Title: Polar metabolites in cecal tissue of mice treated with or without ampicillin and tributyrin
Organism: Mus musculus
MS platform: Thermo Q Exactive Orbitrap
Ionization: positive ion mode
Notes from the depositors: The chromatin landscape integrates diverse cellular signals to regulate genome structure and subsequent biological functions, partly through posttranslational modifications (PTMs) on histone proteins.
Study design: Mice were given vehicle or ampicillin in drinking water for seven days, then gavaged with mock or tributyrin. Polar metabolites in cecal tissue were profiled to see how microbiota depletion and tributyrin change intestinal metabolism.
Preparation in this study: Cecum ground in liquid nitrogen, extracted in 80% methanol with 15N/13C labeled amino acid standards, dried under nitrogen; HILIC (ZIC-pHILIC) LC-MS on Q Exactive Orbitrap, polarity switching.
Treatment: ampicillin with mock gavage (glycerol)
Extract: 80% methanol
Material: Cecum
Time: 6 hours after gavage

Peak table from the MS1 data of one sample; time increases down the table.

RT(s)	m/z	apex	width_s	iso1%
1175	253.122	5.6e4	457	-
1175	75.075	4.9e4	23	-
1177	184.124	4.9e5	25	-
1177	386.207	1.9e5	22	14
1177	122.084	5.7e4	39	-
1177	349.230	5.4e4	18	-
1177	359.239	4.9e4	14	-
1179	207.109	6.4e4	29	-
1181	250.892	5.3e4	65	-
1181	598.069	5.3e4	16	18
1183	100.076	5.3e5	24	-
1183	128.070	1.4e5	494	-
1183	89.071	7.9e4	8	-
1185	252.163	1.3e5	20	-
1185	325.161	4.6e4	20	-
1185	139.050	4.6e4	54	-
1187	104.107	3.5e5	57	-
1187	213.075	7.9e4	24	-
1187	118.061	7.2e4	33	-
1187	308.091	6.1e4	206	-
1187	186.912	4.8e4	63	-
1189	72.980	1.2e5	30	-
1191	70.065	1.1e5	42	-
1191	89.071	8.4e4	8	-
1191	58.065	7.3e4	30	-
1193	147.113	2.2e5	30	-
1193	112.980	5.1e4	26	-
1211	58.065	6.6e4	14	-
1211	139.050	5.4e4	448	-
1211	232.040	4.5e4	352	-
1213	100.076	5.3e5	36	-
1213	144.927	4.3e5	270	-
1213	142.948	2.7e5	180	-
1213	180.904	1.2e5	192	-
1213	158.922	9.3e4	218	-
1217	184.920	9.5e4	153	-
1218	164.930	1.7e5	141	-
1228	58.065	6.8e4	14	-
1230	146.165	8.5e4	519	-
1252	100.076	5.2e5	12	-
1256	139.098	2.1e5	66	-
1258	126.055	5.4e4	24	-
1270	104.107	2.2e5	207	-
1272	58.065	6.9e4	8	-
1288	100.076	5.6e5	28	-
1290	134.081	6.2e5	475	-
1290	119.089	2.4e5	702	-
1290	139.098	2.1e5	78	7
1290	150.112	1.5e5	733	-
1294	58.065	7.0e4	22	-
1302	126.055	5.7e4	26	-
1306	92.070	4.7e4	283	-
1312	72.980	8.2e4	26	-
1316	100.076	5.3e5	32	-
1316	250.051	4.6e5	430	-
1316	126.055	5.5e4	20	-
1316	209.069	5.3e4	382	-
1328	144.048	3.1e5	350	-
1328	126.055	5.8e4	8	-
1338	58.065	5.9e4	14	-
1340	126.055	5.9e4	48	-
1352	58.065	5.8e4	32	-
1361	232.165	5.8e4	40	-
1363	72.980	8.9e4	36	-
1365	189.173	4.6e4	44	-
1367	100.076	5.8e5	44	-
1367	139.098	1.8e5	20	-
1367	171.149	1.3e5	80	-
1367	73.065	5.3e4	258	-
1375	100.076	5.2e5	16	-
1391	100.076	5.7e5	8	-
1393	126.055	6.7e4	46	-
1393	72.981	6.1e4	6	-
1395	100.039	1.0e5	475	-
1401	100.076	5.8e5	10	-
1409	100.076	5.2e5	52	-
1409	132.077	3.5e5	8	-
1409	158.081	5.0e4	471	-
1409	123.040	4.8e4	388	-
1419	139.098	2.0e5	175	-
1419	152.036	8.2e4	336	-
1419	58.065	5.9e4	12	-
1421	192.062	7.9e4	402	-
1423	72.980	7.9e4	20	-
1423	204.159	6.2e4	420	-
1423	174.112	6.1e4	465	-
1425	110.008	4.5e4	372	-
1427	193.974	4.5e4	344	-
1433	72.980	8.0e4	14	-
1439	153.033	9.5e4	388	-
1457	89.060	8.0e4	473	-
1457	126.055	6.5e4	34	-
1459	158.118	1.2e5	548	-
1459	292.202	6.6e4	109	-
1459	172.097	5.6e4	465	-
1461	58.065	6.0e4	16	-
1465	72.980	7.9e4	28	-
1467	117.066	6.5e4	516	-
1469	125.986	7.5e4	368	-
1471	151.035	6.0e5	418	-
1471	194.085	3.9e5	455	-
1471	256.165	6.7e4	453	-
1473	89.079	1.3e5	759	-
1483	72.980	8.4e4	12	-
1489	126.055	6.1e4	10	-
1495	81.017	4.5e4	360	-
1497	72.980	8.2e4	10	-
1497	58.065	6.5e4	24	-
1497	116.143	6.4e4	473	-
1497	103.050	4.7e4	461	-
1505	89.071	1.0e5	456	-
1505	72.980	8.2e4	8	-
1513	74.060	2.5e5	528	-
1513	97.076	6.9e4	553	-
1515	167.013	2.1e5	412	-
1515	72.980	8.2e4	16	-
1517	130.086	2.1e5	72	-
1517	83.085	8.8e4	514	-
1517	236.113	4.5e4	309	-
1519	135.101	5.0e5	447	-
1519	117.091	4.6e4	447	-
1523	84.056	2.1e5	479	-
1523	171.102	7.0e4	434	-
1523	58.065	5.8e4	22	-
1525	187.133	1.1e5	465	-
1525	126.055	6.8e4	54	-
1527	72.981	5.7e4	8	-
1527	197.017	5.1e4	207	-
1537	72.980	7.4e4	22	-
1547	100.050	1.1e5	540	-
1547	58.065	6.1e4	28	-
1549	143.040	8.3e4	279	-
1549	126.077	7.1e4	555	-
1549	215.164	4.9e4	444	-
1551	169.046	5.6e4	388	-
1553	119.039	7.9e4	229	-
1553	110.060	6.3e4	577	-
1555	72.980	7.3e4	8	-
1555	141.091	5.0e4	483	-
1565	72.980	8.0e4	18	-
1567	58.065	5.9e4	46	-
1581	100.076	4.8e5	26	-
1581	126.055	6.8e4	176	-
1587	72.980	7.8e4	22	-
1593	103.131	7.3e4	454	-
1596	140.971	5.3e4	386	-
1602	132.077	2.1e5	8	-
1608	124.039	1.5e5	837	-
1610	151.096	1.5e5	504	-
1610	76.076	5.8e4	481	-
1612	72.980	7.8e4	12	-
1614	163.133	4.5e5	544	9
1614	101.115	1.1e5	509	-
1614	290.269	8.8e4	18	-
1614	332.162	7.0e4	16	-
1614	220.133	6.5e4	16	-
1614	180.159	5.3e4	154	-
1614	293.222	5.3e4	18	-
1616	278.211	2.8e5	14	19
1616	155.107	1.2e5	487	-
1616	222.149	1.0e5	14	-
1616	107.070	9.7e4	56	-
1616	109.101	9.4e4	50	-
1616	296.258	6.7e4	12	-
1616	173.117	6.1e4	461	-
1616	295.238	6.0e4	14	-
1616	294.206	5.0e4	12	-
1616	279.159	4.9e4	18	-
1616	298.274	4.8e4	14	-
1616	149.023	4.8e4	26	-
1616	212.164	4.6e4	26	-
1616	95.085	4.5e4	479	-
1618	228.196	3.1e5	16	14
1618	280.263	2.1e5	14	18
1618	226.180	1.0e5	42	-
1618	200.164	8.9e4	22	-
1618	214.180	7.4e4	22	-
1618	186.149	5.6e4	48	-
1618	209.165	5.1e4	20	-
1618	352.321	4.5e4	12	-
1620	338.342	6.2e5	16	23
1620	282.279	2.1e5	14	21
1620	208.170	7.9e4	16	-
1620	168.138	5.8e4	24	-
1620	181.133	4.6e4	24	-
1620	263.212	4.6e4	16	-
1620	250.180	4.5e4	16	-
1622	235.180	9.1e4	16	-
1622	242.248	8.7e4	16	-
1622	256.263	7.0e4	22	-
1624	229.170	6.2e4	16	-
1624	186.185	5.2e4	50	-
1624	228.232	4.7e4	76	-
1627	663.453	3.1e5	18	48
1627	680.480	1.9e5	20	48
1627	701.409	5.1e4	20	48
1628	190.134	5.5e4	16	-
1630	144.927	2.9e5	217	-
1630	160.901	1.2e5	135	-
1632	246.243	6.1e4	28	-
1632	193.134	5.7e4	36	-
1634	274.274	1.2e5	24	-
1636	72.980	5.4e4	6	-
1637	537.535	2.8e5	30	38
1646	202.180	3.2e5	842	-
1649	565.567	2.7e5	44	40
1660	72.980	5.3e4	46	-
1668	249.196	4.6e4	98	-
1677	593.598	5.5e4	74	42
1684	59.060	2.2e5	69	-
1714	72.980	5.2e4	8	-
1738	168.069	6.3e4	8	-
1752	59.060	1.5e5	12	-
1752	72.980	5.3e4	51	-
1768	143.081	1.1e5	105	7
1785	72.980	5.4e4	22	-
